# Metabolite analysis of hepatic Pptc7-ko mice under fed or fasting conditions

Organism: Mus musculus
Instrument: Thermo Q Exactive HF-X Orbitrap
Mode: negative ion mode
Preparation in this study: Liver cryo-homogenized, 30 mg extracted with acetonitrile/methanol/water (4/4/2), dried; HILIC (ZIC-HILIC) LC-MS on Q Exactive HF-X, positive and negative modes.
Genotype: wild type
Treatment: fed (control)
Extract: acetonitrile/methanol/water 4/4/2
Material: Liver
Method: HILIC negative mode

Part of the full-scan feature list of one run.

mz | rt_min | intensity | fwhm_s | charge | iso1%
173.103 | 20.60 | 1.1e6 | 3 | - | -
155.036 | 20.60 | 8.6e5 | 10 | - | -
141.124 | 20.60 | 7.2e5 | 3 | - | -
233.153 | 20.60 | 6.7e5 | 3 | - | -
172.998 | 20.60 | 6.6e5 | 27 | - | -
88.987 | 20.63 | 1.4e6 | 20 | - | -
103.039 | 20.66 | 6.8e5 | 92 | - | -
155.124 | 20.66 | 1.4e6 | 3 | - | -
173.103 | 20.66 | 9.8e5 | 3 | - | -
141.123 | 20.66 | 7.3e5 | 3 | - | -
130.956 | 20.68 | 1.0e6 | 61 | - | -
76.969 | 20.69 | 8.8e5 | 8 | - | -
140.985 | 20.70 | 1.4e6 | 14 | - | -
115.039 | 20.70 | 6.4e5 | 98 | - | -
136.935 | 20.71 | 6.2e5 | 3 | - | -
154.876 | 20.72 | 1.4e6 | 8 | - | -
172.809 | 20.72 | 1.0e6 | 8 | - | -
154.965 | 20.74 | 8.2e5 | 15 | - | -
120.037 | 20.75 | 1.2e6 | 3 | - | -
155.037 | 20.75 | 6.8e5 | 3 | - | -
155.128 | 20.75 | 6.4e5 | 9 | - | -
134.046 | 20.77 | 3.1e6 | 3 | 1 | 5
136.990 | 20.77 | 2.2e6 | 6 | - | -
88.039 | 20.77 | 1.9e6 | 5 | - | -
112.985 | 20.77 | 1.3e6 | 12 | - | -
112.051 | 20.77 | 6.6e5 | 5 | - | -
116.971 | 20.77 | 5.9e5 | 36 | - | -
101.023 | 20.78 | 2.3e6 | 40 | - | -
76.969 | 20.78 | 9.3e5 | 6 | - | -
74.024 | 20.78 | 6.8e5 | 44 | - | -
161.045 | 20.78 | 6.3e5 | 29 | - | -
119.946 | 20.78 | 6.0e5 | 160 | - | -
136.990 | 20.84 | 2.1e6 | 4 | - | -
154.875 | 20.86 | 1.2e6 | 7 | - | -
155.125 | 20.86 | 1.1e6 | 5 | - | -
172.809 | 20.86 | 9.0e5 | 7 | - | -
173.103 | 20.86 | 7.8e5 | 5 | - | -
140.907 | 20.86 | 6.2e5 | 7 | - | -
120.037 | 20.86 | 1.2e6 | 3 | - | -
172.997 | 20.87 | 5.9e5 | 6 | - | -
171.102 | 20.90 | 7.9e5 | 325 | - | -
120.037 | 20.92 | 1.1e6 | 3 | - | -
155.036 | 20.95 | 8.7e5 | 16 | - | -
172.998 | 20.95 | 5.8e5 | 18 | - | -
95.979 | 20.98 | 1.7e6 | 42 | - | -
84.950 | 20.98 | 1.4e6 | 62 | - | -
76.969 | 21.00 | 9.5e5 | 13 | - | -
136.990 | 21.01 | 2.3e6 | 15 | - | -
154.875 | 21.02 | 1.1e6 | 6 | - | -
154.966 | 21.02 | 8.0e5 | 18 | - | -
172.809 | 21.02 | 7.0e5 | 6 | - | -
120.037 | 21.07 | 1.1e6 | 3 | - | -
154.967 | 21.07 | 6.9e5 | 6 | - | -
120.037 | 21.13 | 1.1e6 | 12 | - | -
76.969 | 21.13 | 1.0e6 | 22 | - | -
136.990 | 21.14 | 2.0e6 | 15 | - | -
143.020 | 21.14 | 8.4e5 | 460 | - | -
173.103 | 21.14 | 8.4e5 | 4 | - | -
84.950 | 21.15 | 1.5e6 | 9 | - | -
172.810 | 21.17 | 1.0e6 | 8 | - | -
232.694 | 21.17 | 6.3e5 | 7 | - | -
88.039 | 21.19 | 1.1e6 | 26 | - | -
123.901 | 21.20 | 8.4e5 | 22 | - | -
114.935 | 21.20 | 7.9e5 | 17 | - | -
84.950 | 21.21 | 1.5e6 | 5 | - | -
155.128 | 21.22 | 6.1e5 | 8 | - | -
114.935 | 21.24 | 8.6e5 | 2 | - | -
101.023 | 21.27 | 1.4e6 | 9 | - | -
116.024 | 21.32 | 1.3e6 | 543 | 1 | 10
114.935 | 21.33 | 1.0e6 | 3 | - | -
120.037 | 21.34 | 1.1e6 | 7 | - | -
140.908 | 21.35 | 9.3e5 | 6 | - | -
154.876 | 21.37 | 1.5e6 | 12 | - | -
155.124 | 21.37 | 8.9e5 | 12 | - | -
84.950 | 21.38 | 1.5e6 | 7 | - | -
101.023 | 21.42 | 1.8e6 | 5 | - | -
123.901 | 21.42 | 8.1e5 | 25 | - | -
73.028 | 21.43 | 1.2e6 | 298 | - | -
114.935 | 21.43 | 1.2e6 | 12 | - | -
141.123 | 21.43 | 6.0e5 | 12 | - | -
120.037 | 21.46 | 9.4e5 | 9 | - | -
136.990 | 21.47 | 1.8e6 | 39 | - | -
134.046 | 21.47 | 1.4e6 | 11 | 1 | 7
128.034 | 21.47 | 1.0e6 | 64 | - | -
84.950 | 21.52 | 1.5e6 | 19 | - | -
73.028 | 21.61 | 1.5e6 | 11 | - | -
76.969 | 21.62 | 6.6e5 | 6 | - | -
140.985 | 21.64 | 7.3e5 | 8 | - | -
167.931 | 21.65 | 1.4e6 | 76 | - | -
120.037 | 21.66 | 9.2e5 | 9 | - | -
135.970 | 21.67 | 9.7e5 | 12 | - | -
128.034 | 21.71 | 1.1e6 | 13 | - | -
140.907 | 21.73 | 8.7e5 | 11 | - | -
146.849 | 21.73 | 6.4e5 | 13 | - | -
116.024 | 21.74 | 1.4e6 | 5 | - | -
155.124 | 21.74 | 7.1e5 | 11 | - | -
88.039 | 21.75 | 8.1e5 | 4 | - | -
120.037 | 21.75 | 7.4e5 | 6 | - | -
114.935 | 21.77 | 1.1e6 | 9 | - | -
128.034 | 21.80 | 1.1e6 | 4 | - | -
112.051 | 21.81 | 8.8e5 | 31 | - | -
88.039 | 21.81 | 8.2e5 | 11 | - | -
96.008 | 21.84 | 6.8e5 | 24 | - | -
84.950 | 21.85 | 1.5e6 | 15 | - | -
96.008 | 21.87 | 8.1e5 | 42 | - | -
120.037 | 21.88 | 6.8e5 | 5 | - | -
98.948 | 21.90 | 1.2e6 | 7 | - | -
114.935 | 21.91 | 8.8e5 | 3 | - | -
93.008 | 21.91 | 7.0e5 | 8 | - | -
112.051 | 21.93 | 9.8e5 | 41 | - | -
120.037 | 21.93 | 6.2e5 | 15 | - | -
194.988 | 21.96 | 7.0e5 | 19 | - | -
155.124 | 21.96 | 6.2e5 | 11 | - | -
197.962 | 21.97 | 1.0e6 | 15 | - | -
93.008 | 21.99 | 8.6e5 | 5 | - | -
91.029 | 22.00 | 1.7e6 | 71 | - | -
98.948 | 22.01 | 1.4e6 | 13 | - | -
126.904 | 22.01 | 1.1e6 | 69 | - | -
140.907 | 22.01 | 6.7e5 | 7 | - | -
146.849 | 22.01 | 5.8e5 | 7 | - | -
114.935 | 22.02 | 1.1e6 | 3 | - | -
160.911 | 22.02 | 9.1e5 | 79 | 1 | 12
91.029 | 22.04 | 1.6e6 | 5 | - | -
119.946 | 22.07 | 1.2e6 | 9 | - | -
317.902 | 22.07 | 7.3e5 | 6 | - | -
233.152 | 22.08 | 9.6e5 | 5 | - | -
232.694 | 22.09 | 2.0e6 | 2 | - | -
154.876 | 22.09 | 1.1e6 | 8 | - | -
310.547 | 22.09 | 1.1e6 | 2 | - | -
292.566 | 22.09 | 9.4e5 | 3 | - | -
311.252 | 22.09 | 5.9e5 | 2 | - | -
208.934 | 22.10 | 5.0e6 | 13 | - | -
286.912 | 22.10 | 1.7e6 | 13 | - | -
472.825 | 22.10 | 1.1e6 | 23 | - | -
87.008 | 22.10 | 1.0e6 | 3 | - | -
486.802 | 22.10 | 6.4e5 | 28 | - | -
650.728 | 22.10 | 6.1e5 | 7 | - | -
392.851 | 22.11 | 4.4e6 | 48 | - | -
313.897 | 22.11 | 4.3e6 | 23 | 1 | 13
84.950 | 22.11 | 2.9e6 | 4 | - | -
434.806 | 22.11 | 2.5e6 | 32 | - | -
512.784 | 22.11 | 1.7e6 | 21 | - | -
551.769 | 22.11 | 1.3e6 | 11 | - | -
628.746 | 22.11 | 9.6e5 | 12 | - | -
374.862 | 22.11 | 8.5e5 | 17 | - | -
590.760 | 22.11 | 7.6e5 | 15 | - | -
258.921 | 22.11 | 6.2e5 | 21 | - | -
470.828 | 22.11 | 4.0e6 | 40 | - | -
295.887 | 22.11 | 4.0e6 | 23 | 1 | 13
448.846 | 22.11 | 2.8e6 | 15 | 1 | 31
336.898 | 22.11 | 2.8e6 | 18 | 1 | 24
214.914 | 22.11 | 2.5e6 | 29 | - | -
490.802 | 22.11 | 2.4e6 | 14 | 1 | 44
550.769 | 22.11 | 2.2e6 | 12 | - | -
196.902 | 22.11 | 1.9e6 | 24 | - | -
495.828 | 22.11 | 1.8e6 | 47 | - | -
155.946 | 22.11 | 1.5e6 | 57 | - | -
296.884 | 22.11 | 1.4e6 | 22 | - | -
632.772 | 22.11 | 1.4e6 | 15 | 1 | 42
136.935 | 22.11 | 7.6e5 | 11 | - | -
335.902 | 22.11 | 6.7e5 | 13 | - | -
136.990 | 22.12 | 2.2e6 | 10 | - | -
210.931 | 22.12 | 2.1e6 | 11 | - | -
76.969 | 22.12 | 1.6e6 | 5 | - | -
288.909 | 22.12 | 7.8e5 | 10 | - | -
295.895 | 22.12 | 6.7e5 | 18 | - | -
552.767 | 22.13 | 8.3e5 | 14 | - | -
174.954 | 22.14 | 4.9e6 | 40 | - | -
370.922 | 22.14 | 3.0e6 | 32 | 1 | 23
130.956 | 22.14 | 1.9e6 | 16 | - | -
234.975 | 22.14 | 7.4e5 | 16 | - | -
155.036 | 22.14 | 7.1e5 | 16 | - | -
132.953 | 22.14 | 6.2e5 | 14 | - | -
166.017 | 22.14 | 5.9e5 | 18 | - | -
354.854 | 22.15 | 1.5e6 | 23 | - | -
232.989 | 22.15 | 1.4e6 | 7 | - | -
276.876 | 22.15 | 1.1e6 | 22 | - | -
156.943 | 22.15 | 1.0e6 | 32 | - | -
530.794 | 22.15 | 6.8e5 | 18 | - | -
76.969 | 22.16 | 1.4e6 | 4 | - | -
96.976 | 22.16 | 5.8e5 | 8 | - | -
137.985 | 22.17 | 1.6e6 | 7 | - | -
87.008 | 22.17 | 1.1e6 | 45 | - | -
233.978 | 22.17 | 1.0e6 | 18 | - | -
233.153 | 22.18 | 1.7e6 | 2 | - | -
233.800 | 22.18 | 6.7e5 | 8 | - | -
232.054 | 22.18 | 6.6e5 | 7 | - | -
310.806 | 22.18 | 5.8e5 | 4 | - | -
124.006 | 22.19 | 2.7e6 | 7 | - | -
314.894 | 22.19 | 1.5e6 | 24 | - | -
236.918 | 22.19 | 1.4e6 | 23 | - | -
394.847 | 22.19 | 8.3e5 | 33 | - | -
275.930 | 22.19 | 5.2e6 | 23 | - | -
128.034 | 22.19 | 1.6e6 | 71 | - | -
275.879 | 22.19 | 1.5e6 | 23 | - | -
91.029 | 22.19 | 1.2e6 | 8 | - | -
436.803 | 22.19 | 6.9e5 | 26 | - | -
135.970 | 22.20 | 2.6e6 | 27 | - | -
278.930 | 22.21 | 9.1e5 | 22 | - | -
256.869 | 22.21 | 7.1e5 | 26 | - | -
